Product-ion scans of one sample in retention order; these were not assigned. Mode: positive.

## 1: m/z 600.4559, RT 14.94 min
++++, over 70%: [225.0782]
+++, 30 to 70%: [299.1507]
++, 10 to 30%: [207.0673; 226.0807; 281.1402; 411.2749]
+, up to 10%: [161.0615; 179.0721; 300.1544; 412.2771]

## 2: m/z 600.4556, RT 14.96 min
++++, over 70%: [225.0779]
+++, 30 to 70%: [299.1506]
++, 10 to 30%: [207.0663; 226.0810; 281.1402; 411.2749]
+, up to 10%: [161.0614; 179.0719; 243.0868; 300.1534]

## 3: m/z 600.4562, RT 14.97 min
++++, over 70%: [225.0780]
+++, 30 to 70%: [299.1502]
++, 10 to 30%: [207.0671; 226.0810; 281.1402; 411.2746]
+, up to 10%: [161.0609; 179.0717; 300.1532; 412.2777]

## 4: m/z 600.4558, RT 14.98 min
++++, over 70%: [225.0778]
+++, 30 to 70%: [299.1496]
++, 10 to 30%: [207.0667; 226.0805; 281.1399; 411.2734]
+, up to 10%: [161.0609; 179.0719; 243.0867; 300.1532]

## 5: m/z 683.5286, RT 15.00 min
++++, over 70%: [308.1499]
++, 10 to 30%: [251.0927; 309.1537; 364.2128; 382.2218; 494.3465]
+, up to 10%: [290.1409; 325.1654; 326.1570; 495.3508]

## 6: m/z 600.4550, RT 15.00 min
++++, over 70%: [225.0781]
++, 10 to 30%: [207.0669; 226.0807; 281.1396; 299.1498; 411.2737]
+, up to 10%: [161.0609; 179.0719; 243.0882; 337.2010]

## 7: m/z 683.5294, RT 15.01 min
++++, over 70%: [308.1504]
++, 10 to 30%: [309.1528; 364.2113; 382.2218; 494.3474]
+, up to 10%: [251.0927; 290.1388; 326.1596; 383.2278; 495.3507]

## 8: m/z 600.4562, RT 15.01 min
++++, over 70%: [225.0777]
++, 10 to 30%: [207.0666; 226.0806; 281.1393; 299.1497; 411.2741]
+, up to 10%: [179.0714; 243.0876; 337.2006; 412.2766]

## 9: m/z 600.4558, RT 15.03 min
++++, over 70%: [225.0778]
++, 10 to 30%: [207.0671; 226.0810; 281.1399; 299.1501; 411.2744]
+, up to 10%: [179.0709; 243.0879; 337.2016; 412.2762]

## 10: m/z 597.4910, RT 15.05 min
++++, over 70%: [264.1250]
+++, 30 to 70%: [225.0784; 282.1360; 338.1968]
++, 10 to 30%: [262.1089; 265.1292; 281.1396; 299.1490; 411.2752]
+, up to 10%: [207.0676]

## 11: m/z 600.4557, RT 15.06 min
++++, over 70%: [225.0781]
++, 10 to 30%: [207.0675; 226.0812; 264.1246; 281.1401; 299.1510; 411.2744]
+, up to 10%: [243.0886; 282.1406; 337.2043]

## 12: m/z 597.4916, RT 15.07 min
++++, over 70%: [264.1253]
+++, 30 to 70%: [225.0779; 282.1348; 338.1989]
++, 10 to 30%: [262.1092; 265.1283; 281.1409]
+, up to 10%: [192.1404; 299.1503; 411.2755]

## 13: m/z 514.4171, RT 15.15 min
++++, over 70%: [255.1240]
+++, 30 to 70%: [181.0515]
++, 10 to 30%: [199.0617; 256.1259; 367.2465]
+, up to 10%: [109.0645; 182.0559; 497.3809]

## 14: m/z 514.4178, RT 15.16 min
++++, over 70%: [255.1243]
+++, 30 to 70%: [181.0511; 199.0614]
++, 10 to 30%: [256.1270; 367.2483]
+, up to 10%: [109.0654; 182.0551; 497.3809]

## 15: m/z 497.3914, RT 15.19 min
++++, over 70%: [181.0507; 255.1244]
+++, 30 to 70%: [199.0618]
++, 10 to 30%: [256.1266]
+, up to 10%: [109.0658; 182.0550; 200.0636; 367.2524]

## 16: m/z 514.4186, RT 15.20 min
++++, over 70%: [255.1246]
+++, 30 to 70%: [181.0515; 199.0620]
++, 10 to 30%: [256.1273; 367.2487]
+, up to 10%: [109.0651; 182.0543; 311.1863; 497.3828]

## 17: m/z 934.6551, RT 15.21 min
++++, over 70%: [749.4252]
+++, 30 to 70%: [438.5028; 527.3007; 637.3010; 693.3635; 750.4272]
++, 10 to 30%: [259.1704; 471.2380; 694.3648; 805.4895]

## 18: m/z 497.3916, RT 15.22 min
++++, over 70%: [181.0508; 255.1250]
+++, 30 to 70%: [199.0625]
++, 10 to 30%: [182.0562; 256.1282; 497.3936]
+, up to 10%: [109.0644; 137.0611; 311.1850; 367.2422]

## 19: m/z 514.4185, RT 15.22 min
++++, over 70%: [255.1248]
+++, 30 to 70%: [181.0517; 199.0624]
++, 10 to 30%: [256.1282; 367.2483]
+, up to 10%: [109.0650; 182.0542; 200.0651; 311.1873; 497.3831]

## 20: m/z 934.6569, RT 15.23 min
++++, over 70%: [749.4265]
+++, 30 to 70%: [527.3018; 637.3008; 693.3640; 750.4295]
++, 10 to 30%: [471.2383; 528.3044; 694.3667; 731.4141; 805.4877]

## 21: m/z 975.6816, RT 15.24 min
++++, over 70%: [205.1254]
+++, 30 to 70%: [259.1658; 438.5000; 459.1801; 553.3151; 719.3682]

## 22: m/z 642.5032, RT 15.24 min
++++, over 70%: [253.0727]
++, 10 to 30%: [181.0519; 209.0831; 254.0756; 271.0831; 383.2069]
+, up to 10%: [163.0781; 207.0677; 235.0618; 495.3334]

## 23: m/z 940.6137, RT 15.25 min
++++, over 70%: [752.4357; 937.6499]
+++, 30 to 70%: [528.2991; 529.3062; 695.3700; 696.3696; 751.4291; 753.4349; 938.6453]
++, 10 to 30%: [473.2448]

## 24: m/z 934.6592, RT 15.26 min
++++, over 70%: [749.4340]
+++, 30 to 70%: [527.3058; 693.3701; 750.4360; 934.6523]
++, 10 to 30%: [471.2423; 637.3065; 694.3726; 731.4205; 805.4954]

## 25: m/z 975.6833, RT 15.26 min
++++, over 70%: [975.6819]
+, up to 10%: [205.1306; 219.1758; 719.3765]

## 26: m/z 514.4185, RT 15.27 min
++++, over 70%: [181.0562; 199.0672; 255.1307]
++, 10 to 30%: [200.0707; 256.1340; 311.1943; 367.2575; 497.3954]
+, up to 10%: [109.0674; 182.0587]

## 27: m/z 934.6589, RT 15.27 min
++++, over 70%: [749.4519]
+++, 30 to 70%: [527.3185; 693.3870; 750.4537]
++, 10 to 30%: [471.2540; 581.2570; 637.3221; 694.3893; 731.4384; 805.5149]

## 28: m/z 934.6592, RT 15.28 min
++++, over 70%: [749.4642]
+++, 30 to 70%: [527.3268; 693.3978; 750.4657]
++, 10 to 30%: [471.2615; 581.2662; 637.3322; 694.3996; 731.4501; 805.5273]

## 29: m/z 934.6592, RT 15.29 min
++++, over 70%: [749.4459; 934.6669]
+++, 30 to 70%: [527.3142; 693.3812; 750.4478]
++, 10 to 30%: [471.2502; 637.3167; 694.3834; 731.4326; 805.5085]

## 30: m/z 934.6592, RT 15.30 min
++++, over 70%: [749.4368; 934.6570]
+++, 30 to 70%: [693.3727]
++, 10 to 30%: [471.2447; 527.3078; 637.3101; 694.3763; 731.4243; 750.4393; 805.4995]

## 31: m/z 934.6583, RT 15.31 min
++++, over 70%: [749.4272]
+++, 30 to 70%: [527.3011; 637.3018; 693.3643; 750.4302]
++, 10 to 30%: [471.2387; 694.3677; 731.4146; 805.4883; 806.4926]

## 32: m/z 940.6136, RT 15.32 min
++++, over 70%: [940.6006]
+, up to 10%: [529.3069; 639.3030; 695.3659; 751.4229; 752.4269; 753.4338; 808.5003; 937.6506; 938.6470]

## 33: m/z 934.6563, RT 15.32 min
++++, over 70%: [749.4261]
+++, 30 to 70%: [527.3002; 637.3013; 693.3643; 750.4291; 805.4886]
++, 10 to 30%: [471.2379; 528.3036; 694.3679; 731.4134]

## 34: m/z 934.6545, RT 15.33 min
++++, over 70%: [749.4265; 934.6406]
+++, 30 to 70%: [527.3004; 693.3617; 750.4283]
++, 10 to 30%: [471.2370; 637.3021; 694.3652; 805.4869; 806.4900]

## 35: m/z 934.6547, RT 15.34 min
++++, over 70%: [749.4237]
+++, 30 to 70%: [527.3005; 637.2970; 693.3643; 750.4285; 805.4866]
++, 10 to 30%: [471.2374; 581.2352; 694.3645; 806.4896]

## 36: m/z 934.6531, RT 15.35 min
++++, over 70%: [749.4240; 934.6397]
+++, 30 to 70%: [527.3003; 693.3610; 750.4300]
++, 10 to 30%: [471.2382; 637.3014; 694.3643; 805.4896; 806.4868]

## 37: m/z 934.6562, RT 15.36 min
++++, over 70%: [749.4246]
+++, 30 to 70%: [259.1710; 527.3010; 693.3623; 750.4291; 805.4850]
++, 10 to 30%: [471.2368; 581.2368; 637.2997; 694.3680]

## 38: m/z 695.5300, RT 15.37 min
++++, over 70%: [320.1506]
+++, 30 to 70%: [376.2142; 394.2225; 506.3476]
++, 10 to 30%: [321.1530; 507.3503]
+, up to 10%: [338.1605; 377.2134; 395.2253; 618.4756]

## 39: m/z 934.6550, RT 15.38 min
++++, over 70%: [259.1709; 749.4263]
+++, 30 to 70%: [527.3004; 637.3027; 693.3621; 750.4272; 805.4880]
++, 10 to 30%: [260.1738; 471.2343; 694.3688]

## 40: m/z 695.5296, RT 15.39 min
++++, over 70%: [320.1506]
+++, 30 to 70%: [394.2222; 506.3496]
++, 10 to 30%: [321.1550; 376.2134; 507.3503]
+, up to 10%: [302.1394; 338.1626; 377.2161; 395.2271]

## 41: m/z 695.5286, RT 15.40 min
++++, over 70%: [320.1511]
++, 10 to 30%: [321.1556; 376.2126; 394.2228; 506.3477]
+, up to 10%: [302.1422; 338.1610; 377.2159; 395.2278; 507.3534]

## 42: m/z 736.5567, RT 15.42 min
++++, over 70%: [736.5511]
+++, 30 to 70%: [348.1462]
++, 10 to 30%: [181.0518; 258.1469; 478.2850; 479.2935; 734.4972]
+, up to 10%: [349.1396; 366.1642; 590.4159]

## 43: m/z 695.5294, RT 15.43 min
++++, over 70%: [320.1519]
++, 10 to 30%: [321.1547; 376.2140; 394.2235; 506.3476]
+, up to 10%: [302.1399; 338.1620; 377.2187; 395.2268; 507.3512]

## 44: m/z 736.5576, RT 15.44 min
++++, over 70%: [736.5466]
+++, 30 to 70%: [348.1456]
+, up to 10%: [181.0504; 187.1459; 258.1481; 331.2784; 366.1620; 478.2808; 508.1494; 590.4332]

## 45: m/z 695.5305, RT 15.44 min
++++, over 70%: [320.1503]
++, 10 to 30%: [321.1526; 376.2134; 394.2235; 506.3479]
+, up to 10%: [302.1388; 338.1631; 377.2182; 395.2263; 507.3509]

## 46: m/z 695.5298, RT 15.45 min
++++, over 70%: [320.1501]
+++, 30 to 70%: [506.3462]
++, 10 to 30%: [321.1523; 376.2119; 394.2222]
+, up to 10%: [302.1404; 338.1603; 377.2149; 395.2256; 507.3481]

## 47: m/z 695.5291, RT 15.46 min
++++, over 70%: [320.1518]
++, 10 to 30%: [321.1548; 376.2132; 394.2224; 506.3484]
+, up to 10%: [302.1407; 338.1606; 377.2158; 395.2260; 507.3515]

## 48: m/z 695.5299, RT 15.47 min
++++, over 70%: [320.1522]
++, 10 to 30%: [321.1546; 376.2135; 394.2243; 506.3493]
+, up to 10%: [302.1417; 338.1618; 377.2164; 395.2270; 507.3503]

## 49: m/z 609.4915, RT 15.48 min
++++, over 70%: [276.1242]
+++, 30 to 70%: [204.1400; 294.1351; 350.1965]
++, 10 to 30%: [277.1267; 351.2016]
+, up to 10%: [121.0659; 174.1290; 250.1466; 295.1383]

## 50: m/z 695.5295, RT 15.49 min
++++, over 70%: [320.1510]
++, 10 to 30%: [321.1541; 376.2127; 394.2236; 506.3480]
+, up to 10%: [274.1454; 302.1390; 338.1625; 377.2177; 507.3482]

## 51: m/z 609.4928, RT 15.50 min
++++, over 70%: [276.1248]
+++, 30 to 70%: [204.1405; 294.1356; 350.1978]
++, 10 to 30%: [277.1274; 351.1993]
+, up to 10%: [121.0648; 174.1288; 295.1385; 462.3187]

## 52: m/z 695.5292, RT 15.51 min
++++, over 70%: [320.1509]
++, 10 to 30%: [321.1541; 376.2123; 394.2231; 506.3471]
+, up to 10%: [302.1421; 338.1609; 377.2150; 507.3493; 618.4712]

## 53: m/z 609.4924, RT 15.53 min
++++, over 70%: [276.1241]
+++, 30 to 70%: [204.1402; 294.1344; 350.1971]
++, 10 to 30%: [277.1281]
+, up to 10%: [121.0655; 174.1292; 205.1431; 295.1386; 351.1989]

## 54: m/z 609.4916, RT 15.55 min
++++, over 70%: [276.1238]
+++, 30 to 70%: [204.1391; 294.1336; 350.1962]
++, 10 to 30%: [277.1271; 351.1971]
+, up to 10%: [121.0646; 174.1294; 205.1433; 295.1377]

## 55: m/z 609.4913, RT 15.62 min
++++, over 70%: [276.1249]
+++, 30 to 70%: [294.1349; 350.1970]
++, 10 to 30%: [204.1402; 277.1285]
+, up to 10%: [174.1292; 205.1452; 250.1453; 295.1380; 351.2019]

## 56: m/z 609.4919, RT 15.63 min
++++, over 70%: [276.1252]
+++, 30 to 70%: [294.1350; 350.1975]
++, 10 to 30%: [204.1402; 277.1276]
+, up to 10%: [121.0643; 174.1292; 250.1443; 295.1387; 351.1997]

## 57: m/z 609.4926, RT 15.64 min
++++, over 70%: [276.1248]
+++, 30 to 70%: [294.1355; 350.1983]
++, 10 to 30%: [204.1409; 277.1275; 351.2007]
+, up to 10%: [174.1312; 202.1245; 205.1421; 295.1396]

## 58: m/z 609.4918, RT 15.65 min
++++, over 70%: [276.1249]
+++, 30 to 70%: [294.1355; 350.1969]
++, 10 to 30%: [204.1401; 277.1291; 351.1999]
+, up to 10%: [174.1285; 295.1366]

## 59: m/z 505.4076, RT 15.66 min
++++, over 70%: [489.4128]
+++, 30 to 70%: [217.1223; 487.3781]
++, 10 to 30%: [193.1589; 199.1126; 246.1244; 329.2484; 357.2444; 375.2528; 490.4180]

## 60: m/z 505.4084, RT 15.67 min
++++, over 70%: [489.4137]
+++, 30 to 70%: [490.4215]
++, 10 to 30%: [199.1188; 217.1224; 245.1246; 329.2481; 357.2465; 375.2526; 487.3828; 503.3905]

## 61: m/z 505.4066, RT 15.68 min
++++, over 70%: [489.4169]
++, 10 to 30%: [329.2499; 375.2542; 487.3750; 490.4140]
+, up to 10%: [175.1486; 189.0922; 193.1591; 357.2407; 489.4679]

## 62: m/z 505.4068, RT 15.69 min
++++, over 70%: [489.4126]
+++, 30 to 70%: [245.1189; 487.3792; 490.4132]
++, 10 to 30%: [193.1601; 217.1252; 227.1079; 375.2534; 488.3834; 491.4047]

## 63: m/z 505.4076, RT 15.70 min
++++, over 70%: [489.4123]
+++, 30 to 70%: [490.4165]
++, 10 to 30%: [245.1187; 301.2161; 487.3724]
+, up to 10%: [329.2504; 357.2375; 471.3942; 488.4004; 503.3688]

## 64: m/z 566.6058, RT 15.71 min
++++, over 70%: [508.5417]
+++, 30 to 70%: [417.3438; 548.4357]
++, 10 to 30%: [99.0809; 107.0514; 210.0540; 281.1879; 471.7596; 508.5950; 547.4478]

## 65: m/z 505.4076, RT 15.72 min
++++, over 70%: [489.4116]
++, 10 to 30%: [143.0837; 301.2235; 329.2455; 487.3752; 490.4122]
+, up to 10%: [199.1152; 245.1142; 263.1284; 503.3940]

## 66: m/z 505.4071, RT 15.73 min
++++, over 70%: [489.4131]
+++, 30 to 70%: [490.4209]
++, 10 to 30%: [301.2177; 357.2479; 487.3769; 503.4067]
+, up to 10%: [143.0868; 245.1183; 263.1294; 491.4068]

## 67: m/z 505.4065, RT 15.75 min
++++, over 70%: [489.4138]
+++, 30 to 70%: [490.4191]
++, 10 to 30%: [143.0843; 217.1225; 301.2114; 329.2512; 357.2449; 488.3893]
+, up to 10%: [189.0968; 227.1085]

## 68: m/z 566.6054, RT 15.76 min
++++, over 70%: [508.5409]
+++, 30 to 70%: [310.3169; 547.4427]
++, 10 to 30%: [90.9789; 107.0482; 150.0611; 293.1390; 327.3429; 509.5582; 548.4484]

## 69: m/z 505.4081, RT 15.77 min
++++, over 70%: [489.4152]
+++, 30 to 70%: [487.3744]
++, 10 to 30%: [227.1069; 301.2156; 329.2458; 357.2412; 490.4216]
+, up to 10%: [231.0970; 245.1203; 263.1269]

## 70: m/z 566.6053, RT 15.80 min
++++, over 70%: [508.5449]
+++, 30 to 70%: [299.3038; 309.3271; 310.3108; 547.4342; 548.4335]
++, 10 to 30%: [88.0730; 175.1327; 299.3560; 300.3046]

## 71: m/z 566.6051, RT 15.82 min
++++, over 70%: [508.5392]
++, 10 to 30%: [117.0910; 175.1360; 262.1966; 281.3051; 299.3073; 327.3389; 509.5508; 547.4392; 548.4366]

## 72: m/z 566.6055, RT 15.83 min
++++, over 70%: [508.5413]
++, 10 to 30%: [102.0925; 148.9207; 163.1491; 271.2365; 310.3074; 327.3398; 509.5504; 547.4366; 549.4295]

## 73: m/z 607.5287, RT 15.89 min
++++, over 70%: [409.3849]
+++, 30 to 70%: [149.1355; 191.1806; 205.1959; 293.1490]
++, 10 to 30%: [81.0695; 177.1651; 203.1816; 311.1688; 410.3829]

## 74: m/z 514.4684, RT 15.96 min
++++, over 70%: [88.0753]
++, 10 to 30%: [237.1481; 255.1591; 367.2827]
+, up to 10%: [89.0789]

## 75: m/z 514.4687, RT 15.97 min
++++, over 70%: [88.0751]
++, 10 to 30%: [237.1492; 255.1585; 367.2820]
+, up to 10%: [89.0787; 368.2959]

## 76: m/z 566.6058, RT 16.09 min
++++, over 70%: [508.5505]
+++, 30 to 70%: [547.4349]
++, 10 to 30%: [209.0503; 509.5456; 548.4321; 549.4285]
+, up to 10%: [90.9761; 173.0906; 529.4131; 550.4393]

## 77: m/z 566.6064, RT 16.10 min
++++, over 70%: [508.5446]
+++, 30 to 70%: [547.4326]
++, 10 to 30%: [282.2816; 299.3098; 309.3305; 509.5489; 549.4435]
+, up to 10%: [328.3376; 548.4350; 548.4665]

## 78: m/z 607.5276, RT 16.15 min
++++, over 70%: [409.3836]
+++, 30 to 70%: [191.1808]
++, 10 to 30%: [123.1170; 135.1189; 149.1341; 203.1821; 205.1991; 217.1950; 293.1541; 410.3918]

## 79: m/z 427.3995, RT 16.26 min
++++, over 70%: [219.2129; 409.3819]
+++, 30 to 70%: [95.0836; 109.1012; 123.1163; 137.1342; 149.1324; 163.1499; 191.1802; 205.1964]

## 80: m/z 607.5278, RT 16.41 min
++++, over 70%: [409.3818]
+++, 30 to 70%: [203.1822]
++, 10 to 30%: [95.0881; 149.1359; 177.1663; 191.1806; 205.1960; 217.1935; 293.1537; 410.3876]

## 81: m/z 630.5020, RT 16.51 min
++++, over 70%: [241.0727]
+++, 30 to 70%: [297.1349; 315.1447]
++, 10 to 30%: [169.0513; 197.0827; 221.0459; 239.0576; 242.0766; 371.2081; 427.2701]

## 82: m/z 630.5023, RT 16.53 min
++++, over 70%: [241.0723]
+++, 30 to 70%: [297.1347; 315.1446]
++, 10 to 30%: [169.0507; 221.0461; 223.0615; 239.0556; 295.1198; 371.2059; 427.2691]

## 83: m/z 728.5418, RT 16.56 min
++++, over 70%: [353.1596]
+++, 30 to 70%: [279.0872; 297.0970; 409.2215; 539.3558]
++, 10 to 30%: [354.1636; 369.2256; 410.2251; 465.2839; 651.4802]

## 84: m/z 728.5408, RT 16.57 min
++++, over 70%: [353.1596]
+++, 30 to 70%: [279.0870; 297.0977; 409.2210; 539.3545]
++, 10 to 30%: [354.1632; 410.2232; 465.2830; 540.3578; 651.4792]

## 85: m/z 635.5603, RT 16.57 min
++++, over 70%: [88.0751]
+++, 30 to 70%: [601.4810]
++, 10 to 30%: [602.4855; 633.4306]
+, up to 10%: [123.1175; 135.1251; 189.1634; 205.1957; 229.0074; 409.3853]

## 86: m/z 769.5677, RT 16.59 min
++++, over 70%: [339.1445; 381.1524]
+++, 30 to 70%: [325.0923; 338.1245; 398.1440; 469.2860; 581.3983]
++, 10 to 30%: [191.1790; 510.2744; 580.3881]

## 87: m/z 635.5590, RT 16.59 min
++++, over 70%: [88.0751]
+++, 30 to 70%: [633.4320]
++, 10 to 30%: [601.4847]
+, up to 10%: [89.0642; 197.0134; 285.2635; 353.1726; 409.3790; 602.4822; 633.5139]

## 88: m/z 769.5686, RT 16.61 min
++++, over 70%: [338.1225; 381.1522]
+++, 30 to 70%: [307.0835; 325.0924; 339.1439; 398.1403]
++, 10 to 30%: [399.1559; 451.2708; 510.2702; 511.2861]

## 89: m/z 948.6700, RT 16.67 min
++++, over 70%: [541.3141; 707.3749; 763.4420]
+++, 30 to 70%: [429.1902; 485.2515; 542.3174; 595.2523; 651.3163; 708.3804; 764.4388]

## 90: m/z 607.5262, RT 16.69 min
++++, over 70%: [293.1544]
+++, 30 to 70%: [149.1368; 205.1978; 217.1947; 263.1505; 265.1597; 294.1613; 381.2055; 409.3845]
++, 10 to 30%: [159.1215]

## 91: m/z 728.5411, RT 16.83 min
++++, over 70%: [239.0928; 297.0981; 353.1613]
+++, 30 to 70%: [257.1040; 279.0879; 409.2223; 465.2844; 539.3572; 651.4849]
++, 10 to 30%: [299.1122]

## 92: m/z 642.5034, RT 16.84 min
++++, over 70%: [253.0725]
+++, 30 to 70%: [213.0775; 229.0720; 309.1344; 383.2063]
++, 10 to 30%: [181.0511; 209.0821; 254.0749; 327.1432; 341.1969]

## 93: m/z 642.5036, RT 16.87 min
++++, over 70%: [253.0723]
+++, 30 to 70%: [213.0776; 309.1341; 383.2062]
++, 10 to 30%: [181.0511; 209.0822; 254.0751; 310.1373; 327.1436; 455.3351]

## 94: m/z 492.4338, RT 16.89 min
++++, over 70%: [475.3985]
+++, 30 to 70%: [476.4017]
++, 10 to 30%: [477.4003]
+, up to 10%: [171.0146; 457.3888]

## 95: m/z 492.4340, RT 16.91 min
++++, over 70%: [475.3990]
+++, 30 to 70%: [476.3999]
++, 10 to 30%: [477.4000]
+, up to 10%: [457.3879]

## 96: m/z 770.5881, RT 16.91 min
++++, over 70%: [325.0922; 381.1541]
+++, 30 to 70%: [307.0819]
++, 10 to 30%: [326.0973; 382.1573; 399.1649; 511.2888; 623.4141]
+, up to 10%: [279.0868; 437.2175]

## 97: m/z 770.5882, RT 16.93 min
++++, over 70%: [325.0923; 381.1543]
+++, 30 to 70%: [307.0819]
++, 10 to 30%: [326.0946; 382.1572; 399.1643; 437.2164; 511.2875; 623.4111]
+, up to 10%: [263.0923]

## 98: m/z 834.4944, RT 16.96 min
++++, over 70%: [293.1545]
+++, 30 to 70%: [265.1603]
++, 10 to 30%: [263.1436; 294.1578; 311.1645; 353.1750; 367.1897; 623.3749; 683.3969; 757.4313]

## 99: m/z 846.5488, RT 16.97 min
++++, over 70%: [547.3765]
+++, 30 to 70%: [291.1394; 309.1494; 548.3799; 635.4270]
++, 10 to 30%: [261.1293; 263.1448; 517.3661; 565.3859; 621.4138]

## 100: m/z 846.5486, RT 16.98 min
++++, over 70%: [547.3759]
+++, 30 to 70%: [291.1397; 309.1494; 548.3808; 621.4131; 635.4290]
++, 10 to 30%: [261.1283; 263.1444; 517.3658; 636.4297]

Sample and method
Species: Euphorbia myrsinites
MS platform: Maxis II q-TOF
Preparation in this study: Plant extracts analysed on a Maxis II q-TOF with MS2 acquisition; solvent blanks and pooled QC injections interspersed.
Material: stem
Project: Various plant parts
MassIVE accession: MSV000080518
